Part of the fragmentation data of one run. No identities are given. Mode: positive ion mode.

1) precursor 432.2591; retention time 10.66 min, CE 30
strong (>30%): 88.1119 109.5833 124.7602 310.1038

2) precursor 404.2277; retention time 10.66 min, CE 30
strong (>30%): 94.9144 105.0299 160.1715 319.1915 326.9341 369.8356

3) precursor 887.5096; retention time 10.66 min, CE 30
strong (>30%): 184.0733
medium (5-30%): 129.9204 241.8090 300.0150 301.0130 341.3028 486.3145 502.3293 627.5370 770.5639

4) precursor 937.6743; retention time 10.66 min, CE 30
strong (>30%): 155.1185 172.1449 184.0733 313.1659 587.7175
medium (5-30%): 248.8646 463.0262 488.5128

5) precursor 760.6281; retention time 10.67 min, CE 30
strong (>30%): 577.5625 701.5555
medium (5-30%): 86.0963 146.9816 184.0731 185.0768 578.5648 702.5569 760.6282
weak (<5%): 186.0778 355.0695 537.5696 577.4745

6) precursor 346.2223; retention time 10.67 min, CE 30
strong (>30%): 84.0139 102.1270 107.9381 251.8212

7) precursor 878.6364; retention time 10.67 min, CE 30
strong (>30%): 184.0732
medium (5-30%): 154.0486 820.5937
weak (<5%): 105.0827 195.9606 265.3284 306.1937 322.7618 639.0095

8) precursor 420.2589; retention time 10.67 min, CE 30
strong (>30%): 56.3124 64.0246 77.6254 209.6116 228.8358 265.1295

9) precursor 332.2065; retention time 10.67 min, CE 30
strong (>30%): 83.6705 92.6766 131.5838 162.5909 181.6186

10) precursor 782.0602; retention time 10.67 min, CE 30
strong (>30%): 184.0731
weak (<5%): 86.0962

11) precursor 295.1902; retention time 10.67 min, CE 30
strong (>30%): 62.2853 111.1936 115.7200 123.7336 125.0947 280.9146

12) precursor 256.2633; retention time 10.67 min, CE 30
strong (>30%): 256.2621
medium (5-30%): 51.3777 54.9336 65.5564 66.4572 84.6159 93.9778 247.6493 253.4050

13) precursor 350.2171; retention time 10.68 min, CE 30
strong (>30%): 51.0577 68.0041 136.1026 144.1734 159.9359

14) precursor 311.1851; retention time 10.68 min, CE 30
strong (>30%): 81.8830 97.0771 108.9990 115.9256 220.1066

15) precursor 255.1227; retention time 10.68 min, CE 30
strong (>30%): 95.1027 108.0956 111.0439 171.1441 177.9267

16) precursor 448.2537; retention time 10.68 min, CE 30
strong (>30%): 88.1115 112.6148 214.3700 301.9801 307.6705

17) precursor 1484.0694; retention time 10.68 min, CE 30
strong (>30%): 184.0732
medium (5-30%): 185.0764 770.5702 771.5727
weak (<5%): 402.8953 516.4027 531.1104

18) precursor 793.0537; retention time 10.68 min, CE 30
strong (>30%): 146.9816 609.4850
medium (5-30%): 86.0963 184.0731 587.5024 588.5061 610.4882 733.4772 734.4790
weak (<5%): 95.0852 465.2385

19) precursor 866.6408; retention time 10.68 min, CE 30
strong (>30%): 184.0735
medium (5-30%): 333.5127 398.0802 528.5685

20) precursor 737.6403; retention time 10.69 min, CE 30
strong (>30%): 184.0732
weak (<5%): 86.0962

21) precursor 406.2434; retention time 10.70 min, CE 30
strong (>30%): 57.9191 88.1117 99.0424 110.9025

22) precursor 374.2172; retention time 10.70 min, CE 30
strong (>30%): 58.1695 94.1177 179.4762 225.7929

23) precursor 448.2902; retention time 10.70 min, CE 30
strong (>30%): 72.8845 72.9280 88.1121 93.1189 130.0430 169.2123 177.9454

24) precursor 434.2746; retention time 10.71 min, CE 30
strong (>30%): 88.1118 104.0587 138.1741 152.1808 185.0050

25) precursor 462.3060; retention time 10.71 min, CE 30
strong (>30%): 61.4312 83.5948 153.7020 178.1079 215.5338 225.7402 231.3338 402.3767

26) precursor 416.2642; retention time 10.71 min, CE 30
strong (>30%): 55.5402 88.0150 88.1120 376.9438

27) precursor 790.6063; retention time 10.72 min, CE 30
strong (>30%): 184.0729
medium (5-30%): 732.5477
weak (<5%): 231.9330 539.7179 604.5357

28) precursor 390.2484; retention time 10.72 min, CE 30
strong (>30%): 149.0229
medium (5-30%): 57.0698 71.0855 221.0183

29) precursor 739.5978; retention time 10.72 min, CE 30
strong (>30%): 184.0731
medium (5-30%): 185.0764
weak (<5%): 86.0962 599.5017

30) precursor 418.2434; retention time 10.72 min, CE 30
strong (>30%): 50.7429 51.5934 59.6533 88.1122 113.0031 191.3322

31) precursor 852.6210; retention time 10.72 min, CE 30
strong (>30%): 184.0735
medium (5-30%): 302.8596 514.4631 625.5143 732.2018

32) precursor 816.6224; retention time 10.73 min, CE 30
strong (>30%): 184.0730
medium (5-30%): 86.0963 146.9818 633.4852 757.4742 758.5747
weak (<5%): 90.0038

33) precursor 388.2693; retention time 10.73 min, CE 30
strong (>30%): 83.9250 88.1119 248.2964 270.9456

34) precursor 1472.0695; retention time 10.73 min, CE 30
strong (>30%): 184.0731
weak (<5%): 184.0522 185.0756 310.7530 429.7529 758.5790 770.5588 943.4915

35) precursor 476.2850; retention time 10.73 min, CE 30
strong (>30%): 59.0605 98.1144 139.0920 161.8188 382.8592 404.6506

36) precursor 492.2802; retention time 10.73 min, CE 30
strong (>30%): 59.0603 102.1278 274.9702 306.8835

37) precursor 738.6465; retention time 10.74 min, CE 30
strong (>30%): 184.0733
weak (<5%): 86.0962

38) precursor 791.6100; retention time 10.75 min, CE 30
strong (>30%): 86.0962 146.9817 184.0735 587.5062 609.4852
medium (5-30%): 86.0906 86.8881 185.0771 344.8730 496.7307 733.4645

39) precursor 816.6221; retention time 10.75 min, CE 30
strong (>30%): 184.0731
medium (5-30%): 86.0964 146.9822 185.0769 759.5729
weak (<5%): 124.9999 125.0518 165.8764 351.7182 478.2072 783.2719

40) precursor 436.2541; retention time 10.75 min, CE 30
strong (>30%): 149.0222
medium (5-30%): 71.0855 88.9204 167.0355 168.9189

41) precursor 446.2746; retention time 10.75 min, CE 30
strong (>30%): 88.1118 125.1182 149.8565 316.8436 328.1694 417.1216

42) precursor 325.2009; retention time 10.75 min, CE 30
strong (>30%): 57.9688 63.5754 74.4919 208.0208 301.6293 304.8048

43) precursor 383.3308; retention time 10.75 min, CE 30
strong (>30%): 383.3289
medium (5-30%): 53.1985 123.6819 240.8452

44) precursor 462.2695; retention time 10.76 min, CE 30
strong (>30%): 53.4702 88.1125 102.1282 104.3972 121.4566 123.3857 335.9759

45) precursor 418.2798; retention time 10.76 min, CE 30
strong (>30%): 88.1121 183.7046 246.4703 292.2713 308.1971

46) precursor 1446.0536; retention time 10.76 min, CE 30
strong (>30%): 184.0730
medium (5-30%): 325.2149 416.1956 416.2676 421.8498 434.8346 573.8604 1190.6334

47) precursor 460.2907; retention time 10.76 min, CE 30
strong (>30%): 85.1009 88.1120 159.0664 180.8721 183.8207 253.9370 291.2478 383.3130 439.2566

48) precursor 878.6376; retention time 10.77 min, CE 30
strong (>30%): 184.0731
medium (5-30%): 182.9213 191.1574 211.9956 577.5298 820.5845
weak (<5%): 192.0928 502.8719 798.0557

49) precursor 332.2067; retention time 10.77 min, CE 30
strong (>30%): 54.4496 62.9827 70.3341 112.8500 161.2354 170.9157

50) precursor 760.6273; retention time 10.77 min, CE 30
strong (>30%): 184.0732
medium (5-30%): 185.0765 186.0776
weak (<5%): 86.0962

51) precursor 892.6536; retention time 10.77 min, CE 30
strong (>30%): 184.0731
medium (5-30%): 119.0859
weak (<5%): 236.9153 358.3251 422.4622

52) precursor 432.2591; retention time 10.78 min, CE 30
strong (>30%): 57.8149 58.0658 88.1120
medium (5-30%): 275.8362

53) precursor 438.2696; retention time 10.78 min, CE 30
strong (>30%): 89.0596 108.9219 117.0402 239.1496

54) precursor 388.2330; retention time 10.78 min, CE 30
strong (>30%): 52.9586 88.1120 217.9615 317.8029 339.4043

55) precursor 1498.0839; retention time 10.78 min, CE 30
strong (>30%): 184.0732
medium (5-30%): 758.5648
weak (<5%): 185.0768

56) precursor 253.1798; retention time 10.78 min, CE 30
strong (>30%): 50.1223 118.4193

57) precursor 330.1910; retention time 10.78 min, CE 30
strong (>30%): 53.9962 88.1121 213.2272 225.1820 237.7675

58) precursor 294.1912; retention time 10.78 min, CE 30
strong (>30%): 55.9695 57.3672 60.9887 76.1986 87.7570 100.5941 182.4167

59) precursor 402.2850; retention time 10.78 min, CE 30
strong (>30%): 52.0775 55.0408 65.0026 68.0955 68.9304 78.0791 88.1122 100.8849 123.0804 123.9910 171.9568 180.0096 199.8312 224.0417 226.0797 238.9071 298.8427 368.7595

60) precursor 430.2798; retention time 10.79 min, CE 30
strong (>30%): 88.1120 113.0591 113.9200 142.8629 198.2254 200.9184 257.2875 336.1609

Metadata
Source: Caenorhabditis elegans
Mass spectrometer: Thermo Orbitrap ID-X Tribrid
Material: whole worms (day 1 adults)
Method: positive mode lipidomics, C18
Time: day 1 adult
Medium: NGM plates with OP50, 51 mM NaCl
Genotype: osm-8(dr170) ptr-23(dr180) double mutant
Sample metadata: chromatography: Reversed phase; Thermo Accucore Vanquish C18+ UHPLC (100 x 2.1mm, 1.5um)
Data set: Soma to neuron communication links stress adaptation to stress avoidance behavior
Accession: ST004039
